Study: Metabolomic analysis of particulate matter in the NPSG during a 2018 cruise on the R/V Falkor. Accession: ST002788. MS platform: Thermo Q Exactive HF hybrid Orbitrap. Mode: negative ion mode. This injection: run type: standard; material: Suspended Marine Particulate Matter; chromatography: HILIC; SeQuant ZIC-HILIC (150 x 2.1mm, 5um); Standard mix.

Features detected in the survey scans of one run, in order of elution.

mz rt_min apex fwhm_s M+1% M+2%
130.040 8.99 3.5e5 9 - -
148.051 8.99 3.0e5 10 - -
105.045 8.99 3.0e5 8 - -
186.113 8.99 1.8e5 11 - -
121.040 8.99 1.2e5 6 - -
117.091 8.99 9.9e4 14 - -
158.007 8.99 8.0e4 7 - -
227.337 9.00 1.9e5 62 - -
142.086 9.00 1.4e5 14 - -
230.103 9.02 2.1e5 13 - -
129.003 9.03 1.4e5 15 - -
97.065 9.06 1.0e5 27 - -
213.149 9.06 7.7e4 8 - -
138.066 9.08 1.4e5 9 - -
111.019 9.08 1.0e5 25 - -
217.108 9.09 1.1e5 9 - -
107.933 9.09 9.3e4 11 - -
275.062 9.11 3.2e5 14 - -
65.013 9.12 4.9e5 6 - -
99.019 9.12 1.1e5 14 - -
149.962 9.12 9.9e4 35 - -
227.334 9.14 1.3e5 9 - -
60.974 9.15 1.4e5 31 - -
198.078 9.15 1.1e5 4 - -
61.017 9.17 4.1e5 6 - -
245.103 9.18 1.1e5 12 - -
101.034 9.20 8.7e4 7 - -
103.998 9.21 1.1e5 7 - -
60.978 9.21 1.1e5 18 - -
61.027 9.23 2.7e5 11 - -
146.024 9.26 8.2e4 10 - -
216.124 9.27 2.9e5 10 - -
75.008 9.27 1.3e5 24 - -
116.927 9.27 7.2e4 13 - -
60.957 9.29 2.9e5 13 - -
249.098 9.29 8.0e4 6 - -
113.060 9.30 8.6e4 15 - -
287.077 9.30 7.9e4 7 - -
114.935 9.32 5.3e5 145 - -
60.974 9.32 1.5e5 8 - -
61.010 9.32 1.3e5 9 - -
136.957 9.32 1.1e5 17 - -
187.061 9.33 1.4e5 41 - -
310.898 9.33 1.3e5 14 - -
348.869 9.33 8.2e4 14 - -
145.051 9.35 4.3e5 6 - -
131.035 9.35 4.0e5 6 - -
92.024 9.35 3.5e5 5 - -
118.040 9.35 2.9e5 8 - -
133.051 9.35 2.1e5 5 - -
152.970 9.35 1.2e5 50 - -
198.956 9.35 1.1e5 25 - -
96.056 9.35 9.8e4 7 - -
82.029 9.36 3.7e5 5 - -
82.040 9.36 3.4e5 7 - -
136.051 9.36 3.0e5 6 - -
177.077 9.36 1.4e5 13 - -
89.023 9.36 7.9e4 18 - -
60.870 9.38 5.0e5 16 - -
61.005 9.38 1.5e5 13 - -
61.016 9.39 3.4e5 6 - -
107.933 9.39 1.1e5 15 - -
217.108 9.42 1.1e5 22 - -
61.027 9.44 2.4e5 28 - -
237.124 9.44 1.1e5 26 - -
117.091 9.44 9.6e4 12 - -
146.024 9.44 8.5e4 5 - -
147.067 9.45 2.0e5 13 - -
60.974 9.47 1.4e5 14 - -
192.976 9.47 1.1e5 10 - -
208.949 9.47 7.5e4 22 - -
289.129 9.48 1.0e5 16 - -
61.004 9.50 1.5e5 18 - -
256.947 9.50 1.3e5 16 - -
157.015 9.50 1.2e5 25 - -
76.997 9.51 9.0e4 16 - -
806.121 9.53 1.4e5 10 - -
60.977 9.53 1.2e5 13 - -
113.060 9.53 8.7e4 4 - -
111.055 9.54 1.9e5 37 - -
227.335 9.54 1.8e5 12 - -
88.039 9.56 1.9e5 9 - -
562.874 9.56 1.5e5 20 - -
82.029 9.57 3.8e5 13 - -
138.066 9.57 1.7e5 15 - -
237.124 9.57 1.3e5 5 - -
158.007 9.59 1.1e5 7 - -
130.040 9.62 4.2e5 9 - -
157.051 9.62 4.0e5 10 - -
134.035 9.62 3.9e5 16 - -
123.055 9.62 3.4e5 12 - -
146.071 9.62 1.8e5 20 - -
190.073 9.62 1.3e5 18 - -
114.019 9.62 1.2e5 26 - -
92.024 9.66 5.5e5 6 - -
65.013 9.66 5.2e5 8 - -
68.013 9.66 4.2e5 10 - -
136.051 9.66 4.1e5 6 - -
82.040 9.66 4.0e5 9 - -
66.009 9.66 3.2e5 8 - -
